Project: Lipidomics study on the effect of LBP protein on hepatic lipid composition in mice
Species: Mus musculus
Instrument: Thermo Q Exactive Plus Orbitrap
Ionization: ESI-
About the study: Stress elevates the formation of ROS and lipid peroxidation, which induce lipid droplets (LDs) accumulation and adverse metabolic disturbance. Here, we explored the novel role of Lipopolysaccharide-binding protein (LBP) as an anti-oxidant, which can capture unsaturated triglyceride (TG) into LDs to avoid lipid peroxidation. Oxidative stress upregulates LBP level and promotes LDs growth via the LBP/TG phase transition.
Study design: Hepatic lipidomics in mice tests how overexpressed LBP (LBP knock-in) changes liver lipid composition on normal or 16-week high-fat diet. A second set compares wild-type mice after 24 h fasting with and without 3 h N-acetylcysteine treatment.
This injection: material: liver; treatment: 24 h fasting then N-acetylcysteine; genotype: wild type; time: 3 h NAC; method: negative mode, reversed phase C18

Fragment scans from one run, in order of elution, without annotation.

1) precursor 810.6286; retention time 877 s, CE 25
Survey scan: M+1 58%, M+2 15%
strong (>30%): 115.9196 158.9746 283.2635 419.2565 723.4976
medium (5-30%): 152.9950 303.2328 437.2671 78.9578 100.9327

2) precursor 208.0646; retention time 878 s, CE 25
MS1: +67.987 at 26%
strong (>30%): 208.0642
weak (<5%): 163.9854 176.8581 123.0111 164.1075

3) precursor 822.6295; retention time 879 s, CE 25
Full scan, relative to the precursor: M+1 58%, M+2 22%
strong (>30%): 115.9197 158.9746
medium (5-30%): 301.2347 171.0123 100.9330 740.5461 776.5257 776.6772 632.7981

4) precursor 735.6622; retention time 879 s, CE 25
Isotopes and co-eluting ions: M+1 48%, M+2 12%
strong (>30%): 84.0080 650.6451 301.2196
medium (5-30%): 80.9157 218.0527 83.0234 279.2314 197.0751 82.9531

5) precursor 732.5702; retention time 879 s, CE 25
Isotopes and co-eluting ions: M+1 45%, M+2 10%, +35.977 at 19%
strong (>30%): 80.9157
medium (5-30%): 78.9178 301.2328

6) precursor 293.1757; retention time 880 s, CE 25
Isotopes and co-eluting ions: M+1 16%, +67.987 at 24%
strong (>30%): 236.1051 293.1777 221.1542
medium (5-30%): 193.1591 220.1461 249.1858 208.0650

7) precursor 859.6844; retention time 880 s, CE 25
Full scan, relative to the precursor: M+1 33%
strong (>30%): 799.6694 208.0643
medium (5-30%): 168.0433
weak (<5%): 301.2154

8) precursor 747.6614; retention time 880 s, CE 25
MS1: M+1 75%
strong (>30%): 687.5451 301.2010 301.2426 283.2645 84.0079
medium (5-30%): 279.2331 662.6471 747.6680 152.9952 603.3110

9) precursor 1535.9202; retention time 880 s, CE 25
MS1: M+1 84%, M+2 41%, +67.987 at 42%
strong (>30%): 1467.9340 279.2326
medium (5-30%): 853.4366 851.4200 301.2221 277.2172 152.9950 415.2219 1517.9668 411.3579

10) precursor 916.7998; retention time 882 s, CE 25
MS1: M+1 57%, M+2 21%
strong (>30%): 265.1477
medium (5-30%): 429.2967 480.5279 383.2954

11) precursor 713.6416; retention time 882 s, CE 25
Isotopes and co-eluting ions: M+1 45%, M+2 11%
strong (>30%): 301.2233 575.8207 695.4092 658.2101 514.3963
medium (5-30%): 362.9318

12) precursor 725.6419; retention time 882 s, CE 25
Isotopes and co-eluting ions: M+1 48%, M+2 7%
strong (>30%): 490.3216 478.4707 230.9349 255.0797 125.9988 119.8463 93.9850 176.9240 96.1294 107.0116

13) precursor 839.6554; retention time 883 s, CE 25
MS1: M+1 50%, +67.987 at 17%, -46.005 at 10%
strong (>30%): 277.1226
medium (5-30%): 301.2257 146.0812 533.5275 752.5262 217.1197 541.5757 488.1347 415.3666 636.3364

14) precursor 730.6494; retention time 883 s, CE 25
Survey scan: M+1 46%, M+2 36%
strong (>30%): 78.9177
medium (5-30%): 80.9154 301.2272 730.6472
weak (<5%): 694.6696 181.1196 314.1924

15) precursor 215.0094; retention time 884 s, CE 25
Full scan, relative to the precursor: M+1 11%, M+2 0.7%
strong (>30%): 215.0093
weak (<5%): 214.9595 215.1277 215.0482 215.0573

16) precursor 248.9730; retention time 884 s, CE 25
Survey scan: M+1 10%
strong (>30%): 248.9729
weak (<5%): 112.9846 154.9726

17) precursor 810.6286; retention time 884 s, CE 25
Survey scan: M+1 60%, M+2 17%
strong (>30%): 115.9198 283.2643 158.9746 723.4978 419.2571 152.9948
medium (5-30%): 437.2664 303.2340 301.2395 78.9579

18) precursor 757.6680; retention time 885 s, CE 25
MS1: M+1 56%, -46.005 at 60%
strong (>30%): 231.2606 301.2193 362.0202 417.0515 283.7491 77.0238 169.8797

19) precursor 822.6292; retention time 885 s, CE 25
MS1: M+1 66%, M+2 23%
strong (>30%): 115.9197 158.9746
medium (5-30%): 100.9328
weak (<5%): 99.9249 301.2408

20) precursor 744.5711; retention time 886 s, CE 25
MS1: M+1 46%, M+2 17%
strong (>30%): 80.9157
medium (5-30%): 78.9178

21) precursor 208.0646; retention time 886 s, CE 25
strong (>30%): 208.0643
medium (5-30%): 176.8586
weak (<5%): 164.1077 79.9566 122.0235 168.0370 94.8676

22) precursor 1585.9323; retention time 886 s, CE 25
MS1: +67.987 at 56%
strong (>30%): 279.2325 1517.9425 853.4346
medium (5-30%): 415.2260 901.4393 152.9949 301.2410 1392.3916 327.2298 474.1392

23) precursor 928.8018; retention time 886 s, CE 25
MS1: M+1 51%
strong (>30%): 265.1477
weak (<5%): 96.9588 112.9846

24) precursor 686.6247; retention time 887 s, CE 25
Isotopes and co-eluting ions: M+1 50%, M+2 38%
strong (>30%): 301.2190 677.8096 118.1084 484.2471 608.7611
medium (5-30%): 100.8990 433.6881 297.8701 109.0036 82.9401

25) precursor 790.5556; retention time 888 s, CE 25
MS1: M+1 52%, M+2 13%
strong (>30%): 126.9040 327.2326
medium (5-30%): 283.2683 480.3091
weak (<5%): 139.0058 255.2325

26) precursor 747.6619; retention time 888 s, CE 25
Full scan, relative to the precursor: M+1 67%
strong (>30%): 279.2330 84.0080 687.5410
medium (5-30%): 662.6500 152.9951 301.2080 280.2349 415.2253 82.9529 147.8903

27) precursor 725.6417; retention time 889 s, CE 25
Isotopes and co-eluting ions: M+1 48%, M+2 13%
strong (>30%): 87.2397 132.2632 106.6947 126.2702 114.9972

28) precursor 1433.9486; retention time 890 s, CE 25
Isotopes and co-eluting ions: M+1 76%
strong (>30%): 279.2333 265.2176 152.9947 415.2249
medium (5-30%): 1433.9600 695.4689 681.4520 78.9580 401.2090 301.2311

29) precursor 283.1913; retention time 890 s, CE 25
strong (>30%): 283.1944
medium (5-30%): 265.1816 221.1898 239.2004 199.9470 141.8697

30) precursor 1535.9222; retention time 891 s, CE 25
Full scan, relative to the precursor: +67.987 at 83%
strong (>30%): 1467.9319 279.2333
medium (5-30%): 277.2166 208.3790 934.1904 251.9306 98.3158

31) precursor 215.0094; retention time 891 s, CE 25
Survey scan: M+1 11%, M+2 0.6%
strong (>30%): 215.0093
weak (<5%): 214.9598 215.1273 215.0481 215.0574

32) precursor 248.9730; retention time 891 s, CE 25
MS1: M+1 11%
strong (>30%): 248.9729
weak (<5%): 112.9846

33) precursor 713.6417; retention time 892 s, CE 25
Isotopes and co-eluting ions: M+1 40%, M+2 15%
strong (>30%): 323.0158 301.2131 320.3184 168.0510 78.0827 114.1390 227.7454

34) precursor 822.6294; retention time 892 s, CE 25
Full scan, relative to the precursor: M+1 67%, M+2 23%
strong (>30%): 115.9197 158.9746
medium (5-30%): 100.9324
weak (<5%): 301.2072 99.9245

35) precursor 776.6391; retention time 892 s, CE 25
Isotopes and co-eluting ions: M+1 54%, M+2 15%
strong (>30%): 112.9845
medium (5-30%): 126.9041 229.1089 716.5729
weak (<5%): 301.2382 494.1960 110.9395 296.8743

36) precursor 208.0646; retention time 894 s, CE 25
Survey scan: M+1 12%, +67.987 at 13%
strong (>30%): 208.0643
weak (<5%): 176.8580 123.0112 159.8592 164.1070

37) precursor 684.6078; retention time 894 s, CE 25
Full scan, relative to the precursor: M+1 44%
strong (>30%): 301.2318 283.3376 317.6628 204.1164 110.9951

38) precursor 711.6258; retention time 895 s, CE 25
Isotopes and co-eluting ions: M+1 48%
strong (>30%): 665.6624
medium (5-30%): 301.2212 486.1307 231.9790 169.0697 80.0868

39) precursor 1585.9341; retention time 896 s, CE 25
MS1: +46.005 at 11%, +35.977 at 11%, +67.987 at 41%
strong (>30%): 1517.9397 279.2327 301.2067 853.4370 415.2273
medium (5-30%): 110.9380 107.1963 1035.5658 1294.7972 878.4094

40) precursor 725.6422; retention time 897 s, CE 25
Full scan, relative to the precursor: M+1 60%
strong (>30%): 301.2037 301.2439 398.4474 320.0717 113.0306

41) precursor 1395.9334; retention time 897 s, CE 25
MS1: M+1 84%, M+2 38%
strong (>30%): 279.2326 1395.9305 415.2253 152.9947 643.4346
medium (5-30%): 227.2010 695.4690 78.9578 363.1934 253.2172

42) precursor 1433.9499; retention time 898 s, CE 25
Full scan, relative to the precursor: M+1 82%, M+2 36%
strong (>30%): 279.2325 152.9948
medium (5-30%): 415.2253 265.2162 1433.9414 695.4705 78.9579 681.4479 401.2115 286.0968

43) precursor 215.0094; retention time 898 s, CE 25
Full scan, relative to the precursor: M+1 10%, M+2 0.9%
strong (>30%): 215.0093
weak (<5%): 182.8591

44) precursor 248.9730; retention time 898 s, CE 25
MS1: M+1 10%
strong (>30%): 248.9729
weak (<5%): 112.9846

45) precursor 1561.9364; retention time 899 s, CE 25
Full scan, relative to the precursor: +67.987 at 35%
strong (>30%): 1493.9492 279.2335
medium (5-30%): 301.2399 853.4415 877.4450 415.2236 719.8687 811.5539 152.9954 305.7377

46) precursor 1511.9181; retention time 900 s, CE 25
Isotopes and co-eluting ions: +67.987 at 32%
strong (>30%): 1443.9354 279.2330 301.2282
medium (5-30%): 253.2153 827.4233 853.4359 415.2260 152.9948 863.9962 218.0654

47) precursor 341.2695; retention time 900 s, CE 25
strong (>30%): 75.0076 297.2422 281.0877 239.0426
medium (5-30%): 283.2637 341.2709 168.0321 299.0985 107.8929 221.9481

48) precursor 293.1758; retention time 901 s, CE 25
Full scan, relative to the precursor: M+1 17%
strong (>30%): 236.1050 221.1542 293.1775
medium (5-30%): 220.1464 193.1593 249.1868
weak (<5%): 236.0773

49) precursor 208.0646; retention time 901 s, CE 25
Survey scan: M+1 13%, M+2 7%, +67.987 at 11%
strong (>30%): 208.0644
medium (5-30%): 164.1069
weak (<5%): 176.8583 122.0228

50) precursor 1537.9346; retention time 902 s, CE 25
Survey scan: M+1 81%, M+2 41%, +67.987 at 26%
strong (>30%): 1469.9351 279.2330 853.4410
medium (5-30%): 415.2240 229.2908 1441.5460 152.9950 98.2668 301.2045 85.9600

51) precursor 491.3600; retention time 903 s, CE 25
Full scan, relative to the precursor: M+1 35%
strong (>30%): 301.2356 193.8739 191.4204

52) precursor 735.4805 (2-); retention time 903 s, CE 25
strong (>30%): 279.2331 227.1604
medium (5-30%): 280.2364 303.2312 301.2331 260.9487 197.1620 90.4306 267.0698 100.0676

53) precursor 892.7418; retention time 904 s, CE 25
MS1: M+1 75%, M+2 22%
strong (>30%): 327.2326 301.2297
medium (5-30%): 283.2427 94.1088 542.8777 569.9085 251.8442

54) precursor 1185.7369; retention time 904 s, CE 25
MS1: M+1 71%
strong (>30%): 279.2330 152.9948 1185.7402 301.2280 433.2355
medium (5-30%): 415.2279 695.4644 78.9577 110.9339 884.1085

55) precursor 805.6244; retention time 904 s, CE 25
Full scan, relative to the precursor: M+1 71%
strong (>30%): 627.5231 759.6160 301.2305
medium (5-30%): 745.5585 281.2486 282.2520 255.2321 130.9180

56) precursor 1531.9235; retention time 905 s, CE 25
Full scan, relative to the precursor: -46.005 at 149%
strong (>30%): 301.2394 915.4166 1531.9067 436.9941 301.1975 699.2319 110.9230
medium (5-30%): 724.8211 219.8917 632.5741

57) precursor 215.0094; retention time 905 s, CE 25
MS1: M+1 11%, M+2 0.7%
strong (>30%): 215.0093
weak (<5%): 215.1270 215.0587 215.0484

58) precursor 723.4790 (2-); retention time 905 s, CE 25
strong (>30%): 279.2328
medium (5-30%): 415.2256 280.2361 152.9950

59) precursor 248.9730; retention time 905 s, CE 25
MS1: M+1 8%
strong (>30%): 248.9730
weak (<5%): 249.0353 249.1501 248.9126 248.9258

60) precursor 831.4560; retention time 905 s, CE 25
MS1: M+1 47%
strong (>30%): 279.2322 831.4595 415.2277
medium (5-30%): 771.6107 280.2365 695.4645 152.9952 283.2646 433.2349 78.9578
